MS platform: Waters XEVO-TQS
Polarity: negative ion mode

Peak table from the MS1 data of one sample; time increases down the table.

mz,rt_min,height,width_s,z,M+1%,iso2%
283.331,2.38,7.1e5,12,-,-,-
60.802,2.41,1.5e6,43,-,-,-
135.923,2.41,1.1e6,14,-,-,-
296.713,2.41,9.2e5,14,-,-,-
213.087,2.45,1.5e6,16,-,-,-
61.315,2.45,1.4e6,16,-,-,-
172.809,2.45,1.4e6,18,-,-,-
325.079,2.48,2.4e6,75,-,-,-
311.312,2.48,1.3e6,14,-,-,-
254.965,2.48,1.1e6,29,-,-,-
297.034,2.52,1.2e6,22,-,-,-
218.658,2.52,1.0e6,51,-,-,-
229.288,2.52,6.9e5,24,-,-,-
136.051,2.55,1.5e6,37,-,-,-
397.878,2.55,1.2e6,12,-,-,-
146.553,2.58,3.9e6,12,-,-,-
194.773,2.58,1.6e6,24,-,-,-
173.129,2.58,1.5e6,33,-,-,-
218.722,2.58,1.5e6,41,-,-,-
325.463,2.58,1.4e6,49,-,-,-
313.617,2.58,1.4e6,14,-,-,-
194.517,2.58,1.3e6,41,-,-,-
212.767,2.58,1.3e6,20,-,-,-
213.151,2.58,1.2e6,55,-,-,-
339.357,2.58,9.1e5,31,-,-,-
195.349,2.58,8.6e5,14,-,-,-
146.873,2.62,3.6e6,27,-,-,-
218.786,2.62,2.3e6,18,-,-,-
136.115,2.62,1.3e6,82,-,-,-
283.395,2.62,1.3e6,24,-,-,-
296.777,2.62,1.0e6,29,-,-,-
195.221,2.62,1.0e6,29,-,-,-
126.829,2.62,7.4e5,20,-,-,-
219.234,2.65,1.4e6,37,-,-,-
60.674,2.68,1.3e6,24,-,-,-
219.106,2.72,3.0e6,8,-,-,-
135.731,2.72,1.7e6,24,-,-,-
195.093,2.72,1.4e6,61,-,-,-
190.803,2.72,1.4e6,20,-,-,-
362.727,2.72,8.7e5,12,-,-,-
146.489,2.75,2.6e6,51,-,-,-
169.351,2.75,9.7e5,33,-,-,-
194.901,2.79,2.2e6,12,-,-,-
61.122,2.79,1.6e6,71,-,-,-
218.914,2.79,1.5e6,55,-,-,-
172.680,2.79,1.5e6,33,-,-,-
162.819,2.79,1.4e6,20,-,-,-
219.042,2.79,1.4e6,39,-,-,-
212.895,2.79,1.3e6,37,-,-,-
233.322,2.79,7.4e5,12,-,-,-
311.184,2.82,1.8e6,106,-,-,-
94.553,2.82,1.6e6,69,-,-,-
339.421,2.82,1.4e6,53,-,-,-
219.298,2.82,1.2e6,45,-,-,-
233.130,2.82,7.9e5,12,-,-,-
310.864,2.85,1.7e6,33,-,-,-
94.937,2.89,3.0e6,16,-,-,-
94.681,2.89,2.4e6,31,-,-,-
61.058,2.89,1.5e6,96,-,-,-
172.745,2.89,1.4e6,49,-,-,-
324.823,2.92,2.2e6,14,-,-,-
311.504,2.92,1.4e6,24,-,-,-
172.809,2.92,1.3e6,22,-,-,-
232.938,2.92,1.1e6,18,-,-,-
325.207,2.96,2.4e6,69,-,-,-
136.179,2.96,1.5e6,33,-,-,-
254.901,2.99,1.8e6,41,-,-,-
212.575,2.99,1.5e6,18,-,-,-
95.321,2.99,1.2e6,24,-,-,-
282.883,2.99,1.1e6,16,-,-,-
94.873,3.02,2.2e6,29,-,-,-
194.965,3.02,1.4e6,27,-,-,-
148.154,3.02,1.3e6,18,-,-,-
61.443,3.02,1.3e6,22,-,-,-
218.850,3.02,1.1e6,22,-,-,-
311.312,3.06,1.2e6,18,-,-,-
310.928,3.09,1.8e6,27,-,-,-
191.251,3.09,1.2e6,16,-,-,-
311.056,3.13,1.6e6,110,-,-,-
136.051,3.16,1.9e6,18,-,-,-
311.184,3.16,1.5e6,73,-,-,-
233.066,3.16,1.3e6,16,-,-,-
255.029,3.19,1.6e6,29,-,-,-
228.455,3.19,1.4e6,35,-,-,-
311.376,3.19,1.2e6,22,-,-,-
255.285,3.19,9.4e5,29,-,-,-
173.129,3.26,1.7e6,16,-,-,-
172.937,3.26,1.4e6,45,-,-,-
135.667,3.26,1.2e6,31,-,-,-
283.267,3.26,9.8e5,24,-,-,-
310.736,3.30,2.0e6,33,-,-,-
311.120,3.30,1.7e6,73,-,-,-
61.122,3.30,1.7e6,37,-,-,-
310.992,3.30,1.6e6,51,-,-,-
95.193,3.33,2.8e6,18,-,-,-
127.021,3.33,1.7e6,22,-,-,-
339.293,3.36,9.9e5,10,-,-,-
173.065,3.40,1.9e6,24,-,-,-
135.923,3.40,1.7e6,59,-,-,-
430.980,3.40,1.3e6,10,-,-,-
